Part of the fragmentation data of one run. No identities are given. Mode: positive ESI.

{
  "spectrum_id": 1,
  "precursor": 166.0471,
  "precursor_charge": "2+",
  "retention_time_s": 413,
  "ions": [[91.0548,2],[93.0704,3],[103.0547,18],[120.0811,100],[131.0493,3]]
}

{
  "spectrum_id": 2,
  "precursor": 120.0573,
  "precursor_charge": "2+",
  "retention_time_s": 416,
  "ions": [[53.0394,3],[77.0393,7],[77.7177,2],[77.7278,4],[77.7373,4],[77.7600,4],[77.7724,4],[91.0548,14],[93.0705,16],[95.0497,8],[103.0547,100],[105.0452,10],[118.0654,3]]
}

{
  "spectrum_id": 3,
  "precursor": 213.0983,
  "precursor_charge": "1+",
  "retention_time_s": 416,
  "ions": [[73.0846,2],[77.0630,2],[79.0601,2],[90.0919,3],[213.0983,100]]
}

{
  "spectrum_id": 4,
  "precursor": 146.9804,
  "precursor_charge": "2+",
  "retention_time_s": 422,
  "ions": [[50.2312,18],[53.9880,21],[54.0002,24],[57.6790,19],[64.9283,34],[68.8589,21],[77.0498,19],[77.7189,38],[77.7261,42],[77.7313,37],[77.7375,66],[77.7430,46],[77.7494,22],[77.7550,38],[77.7639,100],[77.7727,76],[77.7773,23],[121.4237,21],[121.4381,46],[121.4603,91],[121.4710,38],[121.4834,92],[121.4944,59],[121.5120,90],[121.5290,69],[123.9648,99]]
}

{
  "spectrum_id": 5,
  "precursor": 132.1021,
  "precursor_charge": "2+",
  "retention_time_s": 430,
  "ions": [[66.6488,14],[77.7063,16],[77.7170,23],[77.7221,16],[77.7278,53],[77.7387,79],[77.7491,20],[77.7569,30],[77.7613,81],[77.7697,32],[77.7747,31],[77.7966,16],[78.6646,18],[86.0973,100],[121.4350,16],[121.4433,28],[121.4533,23],[121.4641,90],[121.4847,62],[121.4999,37],[121.5106,59],[121.5172,20],[121.5257,29]]
}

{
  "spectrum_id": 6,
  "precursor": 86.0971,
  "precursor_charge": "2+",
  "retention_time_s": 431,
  "ions": [[53.9986,6],[56.0503,19],[66.8572,5],[71.0738,100],[77.7253,19],[77.7302,9],[77.7377,31],[77.7542,8],[77.7597,30],[77.7693,19],[77.7785,7],[86.0972,90],[93.4788,6]]
}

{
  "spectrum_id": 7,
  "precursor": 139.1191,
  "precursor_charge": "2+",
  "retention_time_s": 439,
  "ions": [[51.2057,5],[77.7167,12],[77.7277,22],[77.7383,33],[77.7495,7],[77.7577,8],[77.7625,37],[77.7707,10],[77.7760,16],[77.7842,10],[81.0455,8],[81.9544,6],[92.1109,100],[101.5003,6],[121.4316,7],[121.4438,19],[121.4529,12],[121.4636,39],[121.4862,31],[121.5009,16],[121.5122,30],[121.5274,17],[121.5357,6],[121.5542,6],[121.7449,6]]
}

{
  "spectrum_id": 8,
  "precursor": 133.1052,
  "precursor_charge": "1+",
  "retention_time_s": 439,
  "ions": [[77.7245,37],[77.7296,45],[77.7343,33],[77.7397,88],[77.7573,40],[77.7628,83],[77.7664,27],[77.7699,35],[87.1003,100],[121.4186,32],[121.4384,56],[121.4579,81],[121.4779,36],[121.4891,57],[121.5028,90],[121.5183,41],[121.5272,66]]
}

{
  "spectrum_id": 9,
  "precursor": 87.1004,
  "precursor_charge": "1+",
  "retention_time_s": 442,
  "ions": [[50.3646,19],[53.9854,22],[74.5510,18],[77.7030,25],[77.7174,33],[77.7269,70],[77.7358,71],[77.7414,63],[77.7509,21],[77.7575,32],[77.7628,100],[77.7670,62],[77.7745,56],[77.7789,30],[87.1004,64]]
}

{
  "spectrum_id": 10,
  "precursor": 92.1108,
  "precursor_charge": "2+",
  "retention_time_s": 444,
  "ions": [[53.0372,17],[56.0132,20],[61.0699,18],[71.0713,15],[77.7121,24],[77.7169,26],[77.7280,50],[77.7392,100],[77.7504,21],[77.7590,52],[77.7642,53],[77.7681,15],[77.7725,52],[77.7962,20],[90.1733,14],[92.1109,90]]
}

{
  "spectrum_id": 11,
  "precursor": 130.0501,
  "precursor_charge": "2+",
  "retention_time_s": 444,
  "ions": [[55.0864,7],[56.6101,6],[57.3241,6],[60.7582,7],[66.7863,7],[77.7134,8],[77.7243,10],[77.7292,14],[77.7340,22],[77.7403,25],[77.7511,6],[77.7591,29],[77.7677,11],[77.7726,29],[77.7811,8],[77.7943,6],[84.0450,100],[85.1432,7],[93.4838,9],[96.8479,7],[98.3077,8],[106.3168,8],[121.4150,11],[121.4361,13],[121.4453,13],[121.4562,29],[121.4674,21],[121.4780,14],[121.4882,15],[121.5057,45],[121.5210,9],[121.5305,22],[130.0491,8],[137.6391,7],[145.9795,8]]
}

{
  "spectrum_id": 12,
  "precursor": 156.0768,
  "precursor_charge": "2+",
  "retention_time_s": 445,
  "ions": [[53.9996,7],[60.0374,5],[68.0504,19],[76.3131,6],[77.7064,8],[77.7199,13],[77.7271,22],[77.7324,13],[77.7401,37],[77.7525,7],[77.7576,12],[77.7633,37],[77.7735,29],[77.7950,8],[93.0454,42],[110.0718,100],[121.4164,7],[121.4252,6],[121.4411,21],[121.4664,43],[121.4810,13],[121.4908,14],[121.5001,19],[121.5117,34],[121.5204,8],[121.5313,20],[156.0771,60],[157.7312,6]]
}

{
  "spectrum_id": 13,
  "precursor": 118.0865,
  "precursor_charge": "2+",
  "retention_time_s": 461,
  "ions": [[58.0660,34],[59.0738,25],[77.0930,2],[77.7081,2],[77.7202,3],[77.7319,7],[77.7435,9],[77.7485,2],[77.7558,3],[77.7641,10],[77.7699,7],[77.7785,4],[77.7875,2],[90.6450,2],[96.1794,2],[100.1371,2],[110.3094,2],[118.0866,100],[121.4639,6],[121.4740,4],[121.4861,7],[121.4978,8],[121.5146,10],[121.5323,4]]
}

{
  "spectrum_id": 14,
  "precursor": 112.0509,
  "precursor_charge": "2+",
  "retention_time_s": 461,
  "ions": [[53.9886,2],[66.8148,2],[67.0412,2],[69.0455,7],[74.6215,2],[77.7188,4],[77.7302,7],[77.7408,12],[77.7462,2],[77.7520,3],[77.7570,3],[77.7608,4],[77.7662,7],[77.7741,7],[77.7793,3],[77.8109,2],[84.0815,4],[86.9651,2],[94.0403,5],[95.0245,27],[95.0604,3],[98.6485,2],[100.0359,2],[112.0510,100],[121.4192,3],[121.4411,6],[121.4619,10],[121.4726,3],[121.4838,8],[121.4946,4],[121.5098,13],[121.5202,2],[121.5267,3],[121.5372,4]]
}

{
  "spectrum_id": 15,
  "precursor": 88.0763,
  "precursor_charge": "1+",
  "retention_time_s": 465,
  "ions": [[54.3392,1],[55.9927,2],[68.8298,1],[70.0659,39],[70.6673,2],[77.7175,2],[77.7218,2],[77.7289,4],[77.7408,8],[77.7532,3],[77.7622,5],[77.7716,3],[77.7770,6],[77.7865,2],[88.0764,100]]
}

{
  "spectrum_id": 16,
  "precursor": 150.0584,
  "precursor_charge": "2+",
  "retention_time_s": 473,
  "ions": [[54.0016,9],[56.0504,99],[61.0115,68],[68.4758,7],[74.0242,10],[76.2043,7],[77.7050,9],[77.7288,21],[77.7380,19],[77.7433,29],[77.7464,7],[77.7527,8],[77.7641,42],[77.7762,29],[77.7879,10],[97.3579,7],[102.0555,19],[104.0534,100],[121.4216,12],[121.4402,19],[121.4500,12],[121.4590,11],[121.4686,43],[121.4868,24],[121.5008,7],[121.5107,45],[121.5327,30],[133.0321,70],[150.0584,13]]
}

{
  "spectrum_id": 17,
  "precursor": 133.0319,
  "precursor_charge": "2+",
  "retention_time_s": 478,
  "ions": [[53.0395,5],[54.0090,5],[58.9960,10],[61.0115,66],[70.0740,6],[72.0037,5],[73.8162,3],[74.9903,4],[77.7208,8],[77.7296,7],[77.7341,4],[77.7383,5],[77.7429,20],[77.7558,5],[77.7678,18],[77.7785,13],[77.8011,4],[85.0113,6],[85.0291,11],[86.0969,9],[87.0270,100],[87.1003,27],[93.4797,4],[94.5644,4],[105.0016,6],[121.4440,12],[121.4607,7],[121.4688,26],[121.4867,8],[121.4967,9],[121.5076,12],[121.5188,13],[121.5391,6],[133.0319,31],[137.8505,4]]
}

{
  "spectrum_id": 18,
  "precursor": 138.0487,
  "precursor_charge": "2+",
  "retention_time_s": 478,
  "ions": [[53.9840,11],[63.0183,65],[69.0354,10],[71.5807,12],[77.7189,12],[77.7311,35],[77.7434,70],[77.7520,15],[77.7568,18],[77.7673,64],[77.7773,49],[77.7990,11],[91.0405,100],[121.4243,18],[121.4495,38],[121.4637,26],[121.4746,44],[121.4890,47],[121.5003,25],[121.5092,39],[121.5198,31],[121.5397,33],[124.2016,12],[138.0486,50],[149.4204,16]]
}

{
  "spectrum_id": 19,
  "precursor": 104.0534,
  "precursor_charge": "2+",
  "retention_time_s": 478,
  "ions": [[51.4711,3],[56.0503,33],[60.0817,17],[60.7351,4],[61.0115,100],[68.1397,3],[77.7215,5],[77.7295,6],[77.7341,8],[77.7407,9],[77.7465,10],[77.7536,6],[77.7590,4],[77.7688,13],[77.7779,11],[77.8291,3],[85.7001,3],[93.4808,4],[121.4440,8],[121.4676,19],[121.4829,3],[121.4918,18],[121.5107,14],[121.5217,6],[121.5398,8],[121.5605,3]]
}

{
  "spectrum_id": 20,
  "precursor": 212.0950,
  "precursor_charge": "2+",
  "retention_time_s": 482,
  "ions": [[58.0660,5],[59.0500,1],[72.0816,4],[77.7293,1],[77.7406,1],[77.7475,1],[77.7620,1],[77.7674,1],[77.7763,1],[88.0764,1],[90.0920,4],[121.4698,1],[121.4832,1],[121.4930,1],[121.5116,1],[121.5290,1],[123.0113,3],[168.0695,1],[212.0951,100]]
}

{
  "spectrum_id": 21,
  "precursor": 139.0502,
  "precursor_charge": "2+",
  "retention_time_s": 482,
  "ions": [[54.0088,10],[66.1422,9],[66.9693,8],[68.0505,10],[74.0873,21],[77.6975,10],[77.7174,15],[77.7220,18],[77.7283,17],[77.7334,20],[77.7394,22],[77.7449,29],[77.7608,9],[77.7650,59],[77.7740,22],[77.7792,20],[77.8111,11],[87.5949,9],[92.1108,100],[93.0450,40],[93.4873,11],[95.0609,21],[105.1069,9],[108.9976,10],[121.0398,72],[121.4216,14],[121.4439,27],[121.4656,54],[121.4884,36],[121.5054,20],[121.5164,48],[121.5328,28],[139.0503,98],[144.0464,10],[154.2277,12]]
}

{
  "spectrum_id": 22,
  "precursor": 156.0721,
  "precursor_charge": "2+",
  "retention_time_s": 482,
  "ions": [[60.0574,88],[63.0182,60],[77.0281,4],[77.7205,3],[77.7337,5],[77.7417,6],[77.7470,3],[77.7667,9],[77.7706,3],[77.7764,6],[77.7878,2],[78.0676,8],[89.0424,3],[89.0553,3],[91.0403,10],[93.4834,2],[107.0659,25],[109.0638,100],[121.4293,2],[121.4451,4],[121.4544,3],[121.4707,12],[121.4790,3],[121.4966,5],[121.5057,5],[121.5182,8],[121.5265,3],[121.5387,6],[138.0486,68],[148.3867,2],[156.0721,14]]
}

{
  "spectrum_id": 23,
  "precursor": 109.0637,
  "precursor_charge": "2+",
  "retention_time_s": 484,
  "ions": [[60.0574,45],[63.0182,100],[64.0326,4],[77.7077,5],[77.7320,12],[77.7407,25],[77.7458,12],[77.7548,6],[77.7594,9],[77.7616,14],[77.7671,9],[77.7709,13],[77.7733,14],[77.7785,10],[77.7975,6],[77.8091,5],[81.0438,5],[93.4796,5],[121.4213,10],[121.4401,9],[121.4492,11],[121.4669,33],[121.4750,7],[121.4842,16],[121.4947,8],[121.5073,25],[121.5180,10],[121.5296,16],[121.5770,5]]
}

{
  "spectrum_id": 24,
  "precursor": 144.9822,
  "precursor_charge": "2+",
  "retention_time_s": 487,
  "ions": [[58.9829,22],[61.7358,17],[62.9298,55],[69.0657,16],[77.7194,29],[77.7322,64],[77.7394,39],[77.7451,74],[77.7587,27],[77.7627,37],[77.7684,78],[77.7780,71],[84.3326,18],[85.1893,19],[88.3702,21],[89.3534,18],[89.4203,21],[93.4770,21],[121.4212,23],[121.4469,65],[121.4611,35],[121.4719,100],[121.4861,48],[121.4985,60],[121.5173,98],[121.5358,53],[121.9667,92],[156.8185,20]]
}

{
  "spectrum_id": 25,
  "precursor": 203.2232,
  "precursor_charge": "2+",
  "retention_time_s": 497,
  "ions": [[58.0661,6],[72.0817,3],[77.7213,3],[77.7294,4],[77.7344,3],[77.7420,7],[77.7656,10],[77.7763,6],[84.0815,33],[112.1125,57],[121.4421,3],[121.4525,3],[121.4670,9],[121.4931,6],[121.5136,12],[121.5337,6],[129.1389,100],[203.2230,18],[213.5763,4]]
}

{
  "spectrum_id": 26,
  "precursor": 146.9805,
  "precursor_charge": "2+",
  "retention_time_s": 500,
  "ions": [[55.2829,12],[63.5904,14],[64.9281,16],[77.6990,14],[77.7169,13],[77.7233,23],[77.7325,48],[77.7411,36],[77.7467,39],[77.7556,15],[77.7668,77],[77.7787,59],[77.7903,17],[93.4811,15],[102.3371,15],[120.3549,15],[120.5099,13],[121.4425,21],[121.4522,34],[121.4707,100],[121.4876,27],[121.4970,26],[121.5094,48],[121.5207,53],[121.5326,25],[121.5425,24],[123.9637,26]]
}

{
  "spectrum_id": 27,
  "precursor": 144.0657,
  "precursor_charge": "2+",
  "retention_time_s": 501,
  "ions": [[51.3635,10],[53.9901,10],[70.0660,46],[75.3818,10],[77.7195,12],[77.7294,21],[77.7344,21],[77.7395,15],[77.7448,53],[77.7677,39],[77.7748,23],[77.7803,19],[77.7881,11],[80.0502,11],[82.7558,9],[86.9677,11],[87.2447,9],[87.6636,10],[88.7067,9],[89.3280,11],[98.0606,100],[121.4301,14],[121.4507,27],[121.4603,10],[121.4700,63],[121.4900,37],[121.4989,12],[121.5050,20],[121.5137,76],[121.5397,26],[121.5544,9],[144.0657,13]]
}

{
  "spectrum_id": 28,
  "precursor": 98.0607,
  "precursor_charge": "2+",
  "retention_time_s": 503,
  "ions": [[52.0112,3],[54.0060,2],[54.0089,3],[55.0188,3],[55.7229,2],[56.0504,3],[56.9656,27],[68.0504,23],[69.0582,7],[70.0294,3],[70.0659,100],[71.2597,2],[77.7079,3],[77.7215,3],[77.7303,4],[77.7436,14],[77.7584,4],[77.7685,10],[77.7743,5],[77.7790,8],[77.7854,4],[78.3935,2],[80.0502,6],[82.0580,2],[85.6488,2],[87.2799,2],[88.9841,3],[93.4804,2],[96.0480,2],[98.0606,72]]
}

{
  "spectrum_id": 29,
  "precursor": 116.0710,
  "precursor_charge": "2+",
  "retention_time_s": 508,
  "ions": [[54.0104,14],[56.0504,16],[68.0503,72],[70.0661,56],[77.6995,14],[77.7224,24],[77.7309,41],[77.7364,29],[77.7439,60],[77.7491,21],[77.7637,36],[77.7690,31],[77.7733,41],[77.7797,29],[77.7844,14],[80.0504,31],[90.8267,13],[98.0607,100],[116.0712,40],[121.4269,15],[121.4440,34],[121.4555,28],[121.4704,88],[121.4794,18],[121.4968,29],[121.5058,41],[121.5188,56],[121.5277,29],[121.5393,28]]
}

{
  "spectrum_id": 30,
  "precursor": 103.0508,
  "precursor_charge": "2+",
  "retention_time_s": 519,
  "ions": [[58.0295,26],[75.0561,51],[77.7196,19],[77.7312,49],[77.7422,92],[77.7533,39],[77.7621,34],[77.7674,58],[77.7755,41],[77.7989,23],[83.2627,14],[84.5115,14],[86.0243,21],[93.4825,16],[99.7179,17],[121.4206,29],[121.4427,36],[121.4556,18],[121.4636,64],[121.4742,28],[121.4852,54],[121.4966,38],[121.5036,22],[121.5117,100],[121.5294,30],[121.5390,31]]
}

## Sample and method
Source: Homo sapiens
Acquired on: Thermo Q Exactive HF hybrid Orbitrap
Material: cultured PDAC cells
Treatment: DON (6-diazo-5-oxo-L-norleucine)
Sample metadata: chromatography: HILIC; WatersTM CSH-C18 (2.1 x100 mm, 1.7 μm)
Study: Targeting Pancreatic Cancer Metabolic Dependencies through Glutamine Antagonism (Lipidomics-human)
